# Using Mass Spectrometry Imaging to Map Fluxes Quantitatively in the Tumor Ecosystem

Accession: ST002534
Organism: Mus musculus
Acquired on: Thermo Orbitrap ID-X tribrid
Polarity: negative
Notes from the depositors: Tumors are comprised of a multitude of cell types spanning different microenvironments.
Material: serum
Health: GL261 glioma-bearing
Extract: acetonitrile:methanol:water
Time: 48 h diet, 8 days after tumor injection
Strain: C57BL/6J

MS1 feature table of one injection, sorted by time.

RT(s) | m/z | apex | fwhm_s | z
607 | 196.978 | 2.8e3 | 11 | -
609 | 156.950 | 2.4e4 | 11 | -
609 | 78.960 | 1.5e4 | 13 | -
609 | 89.026 | 6.8e3 | 13 | -
609 | 96.962 | 5.5e3 | 27 | -
609 | 92.036 | 5.0e3 | 31 | -
609 | 255.242 | 4.9e3 | 69 | -
609 | 654.886 | 4.8e3 | 73 | -
609 | 326.866 | 4.6e3 | 47 | -
609 | 312.904 | 4.6e3 | 16 | -
609 | 294.893 | 3.6e3 | 118 | -
609 | 632.781 | 3.5e3 | 149 | -
609 | 196.976 | 3.2e3 | 13 | -
611 | 548.856 | 2.7e3 | 36 | -
613 | 156.943 | 1.7e4 | 38 | -
613 | 279.235 | 6.1e3 | 18 | -
613 | 537.875 | 4.7e3 | 71 | -
613 | 174.940 | 3.9e3 | 20 | -
613 | 91.040 | 3.0e3 | 67 | -
613 | 351.314 | 2.8e3 | 27 | -
616 | 548.868 | 9.4e4 | 162 | 1
616 | 724.832 | 1.9e4 | 170 | -
616 | 572.814 | 1.5e4 | 155 | -
616 | 156.943 | 1.4e4 | 33 | -
616 | 414.859 | 1.3e4 | 276 | -
616 | 351.927 | 7.8e3 | 16 | -
616 | 608.885 | 7.0e3 | 155 | -
616 | 584.939 | 5.4e3 | 109 | -
616 | 770.760 | 3.7e3 | 49 | -
616 | 281.934 | 3.2e3 | 89 | -
616 | 768.796 | 2.7e3 | 103 | -
618 | 350.910 | 6.7e3 | 38 | -
618 | 312.901 | 6.4e3 | 280 | -
618 | 666.859 | 6.3e3 | 153 | -
620 | 560.841 | 8.7e3 | 105 | -
620 | 212.915 | 3.4e3 | 67 | -
620 | 88.041 | 2.7e3 | 16 | -
622 | 156.943 | 1.5e4 | 40 | -
622 | 372.891 | 8.4e3 | 187 | -
625 | 336.822 | 8.0e3 | 13 | -
